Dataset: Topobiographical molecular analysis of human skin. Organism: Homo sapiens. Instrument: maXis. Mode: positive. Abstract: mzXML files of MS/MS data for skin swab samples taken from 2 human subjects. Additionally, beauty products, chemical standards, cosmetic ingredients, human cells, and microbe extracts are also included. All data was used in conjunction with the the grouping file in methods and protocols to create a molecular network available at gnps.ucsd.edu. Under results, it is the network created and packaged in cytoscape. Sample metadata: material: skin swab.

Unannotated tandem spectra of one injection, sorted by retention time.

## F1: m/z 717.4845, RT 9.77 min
Major (30-100%) | 115.1094,117.0900,173.1512,233.1746,714.0369,714.5370
Moderate (10-30%) | 118.0925,177.0871,214.1573,231.1924,269.7179,270.2208,272.1931,283.2656,298.7400,328.2697,715.0431,715.5419

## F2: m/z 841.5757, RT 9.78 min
Major (30-100%) | 838.6347,839.1395,839.6347
Moderate (10-30%) | 115.1103,117.0900,173.1517,233.1720,346.1629,364.1753,830.1432,837.6172
Minor (0-10%) | 107.9707,175.1330,231.1902,232.1888,341.2673,541.1314,795.5306

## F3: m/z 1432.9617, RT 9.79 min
Major (30-100%) | 1428.0900,1429.0688,1430.0737,1431.0747
Moderate (10-30%) | 115.1137,117.0874,173.1487,200.8698,226.9523,259.0074,287.9668,334.1794,337.1115,365.1275,590.7368
Minor (0-10%) | 173.1723,257.0943,462.8739

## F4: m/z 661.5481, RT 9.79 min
Major (30-100%) | 225.0754,255.2302,281.2455,283.2605,549.3408
Moderate (10-30%) | 207.0639,219.2075,225.1827,226.0779,227.1987,269.2439,282.2490,284.2663,309.2813,365.1357,489.3138,550.3433,658.5044

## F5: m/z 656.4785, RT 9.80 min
Major (30-100%) | 225.0737,467.3348
Moderate (10-30%) | 151.0739,179.0684,197.0776,207.0639,226.0796,337.2000,355.2094,468.3395
Minor (0-10%) | 133.0652,243.0824,264.1207,281.2433,282.1342,338.2056,397.2155,469.3382

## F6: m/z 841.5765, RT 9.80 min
Major (30-100%) | 838.6344,839.1353,839.6389
Moderate (10-30%) | 115.1114,117.0888,173.1498,175.1310,231.2007,233.1757,318.1664,341.2667,346.1627,381.1096,541.1150,542.1120,837.6179
Minor (0-10%) | 292.2164,838.7263

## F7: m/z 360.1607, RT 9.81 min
Major (30-100%) | 163.0739
Moderate (10-30%) | 105.0325,164.0762
Minor (0-10%) | 106.0355

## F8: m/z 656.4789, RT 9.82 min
Major (30-100%) | 225.0741,243.0848,355.2085,467.3336,468.3362
Moderate (10-30%) | 133.0635,151.0739,161.0580,179.0675,189.0521,207.0628,226.0779,264.1218,282.1308,337.1992,356.2127,579.4594
Minor (0-10%) | 394.2567

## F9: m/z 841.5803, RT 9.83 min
Major (30-100%) | 838.6314,839.1349,839.6351
Moderate (10-30%) | 115.1089,117.0892,173.1513,175.1339,337.1044,346.1612,364.1741,365.1334,381.1030
Minor (0-10%) | 291.0745,338.1083,339.1071,347.1715,783.5582,837.6076

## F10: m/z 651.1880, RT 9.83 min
Major (30-100%) | 337.1025
Moderate (10-30%) | 264.1213,282.1312,338.1059,355.2047,506.3838
Minor (0-10%) | 150.0943,189.0533,199.1656,236.1241,261.1107,280.1145,365.1359,394.2497,467.3382,504.3670,634.5146,637.5214

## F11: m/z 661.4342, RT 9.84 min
Major (30-100%) | 161.0559,173.1499,175.1328,225.0711,233.1736,269.2464,281.2450,283.2621,365.1336,366.1422,658.4996,659.4979
Moderate (10-30%) | 226.0769,253.2156,309.2791,355.2107,356.2097,377.1940

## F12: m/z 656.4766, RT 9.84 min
Major (30-100%) | 225.0735,243.0853,355.2092,467.3334
Moderate (10-30%) | 133.0626,151.0728,161.0588,179.0694,189.0550,207.0630,226.0767,227.0874,264.1220,356.2106,468.3372,579.4615,580.4617,656.4860

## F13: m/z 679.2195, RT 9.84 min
Major (30-100%) | 337.1031,365.1344
Moderate (10-30%) | 338.1053,366.1392,677.4412,677.5699
Minor (0-10%) | 141.1113,184.8889,284.2676,483.3400

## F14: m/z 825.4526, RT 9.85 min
Major (30-100%) | 365.1342
Moderate (10-30%) | 366.1365,367.1329,822.6678,823.6854
Minor (0-10%) | 135.0052,144.0908,158.9612,163.0703,241.1305,243.1724,261.1042,294.8838,295.8883,298.7302,355.1270,457.3513,790.9612

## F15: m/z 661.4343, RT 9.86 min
Major (30-100%) | 133.0642,225.0758,226.0802,337.1003,365.1358,366.1310,468.3466,469.3444,658.4965,659.5062
Moderate (10-30%) | 161.0569,216.9243,227.2012,233.1736,269.2458,281.2444,283.2645,356.2156

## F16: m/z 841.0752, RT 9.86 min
Major (30-100%) | 838.6360,839.1399
Moderate (10-30%) | 115.1100,173.1516,231.1925,233.1756,337.1054,346.1617,347.1732,364.1703,382.1189,837.6223
Minor (0-10%) | 118.1017,174.1540,365.1356,381.1151,476.2882,782.5491

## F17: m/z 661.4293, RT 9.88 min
Major (30-100%) | 337.1023,365.1340
Moderate (10-30%) | 123.9408,161.0156,207.0622,227.0720,231.1907,240.9327,243.0836,270.2356,273.1949,348.2589,356.2103,377.1935,457.7549,468.3344,658.4984,659.5669

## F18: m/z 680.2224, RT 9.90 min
Major (30-100%) | 337.1030,365.1339
Moderate (10-30%) | 338.1074,366.1350
Minor (0-10%) | 105.0630,189.0505,253.0232,283.2623,331.2087,340.0081,485.3345,535.3997,565.7902,664.4427,676.6078,677.4454,677.5600,678.4036

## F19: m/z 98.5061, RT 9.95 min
Major (30-100%) | 90.0104

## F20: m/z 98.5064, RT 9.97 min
Major (30-100%) | 89.5048
Moderate (10-30%) | 88.5060

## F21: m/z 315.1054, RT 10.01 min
Major (30-100%) | 105.0271,149.0525,177.0815
Moderate (10-30%) | 178.0868
Minor (0-10%) | 131.9693,149.8952,151.0536,175.0083,178.9570,185.0560,197.1416,231.8651,240.8508,248.8878,291.0588,295.0203,297.2681,311.0426

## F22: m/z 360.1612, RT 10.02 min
Major (30-100%) | 163.0663
Moderate (10-30%) | 105.0273,164.0691
Minor (0-10%) | 106.0299
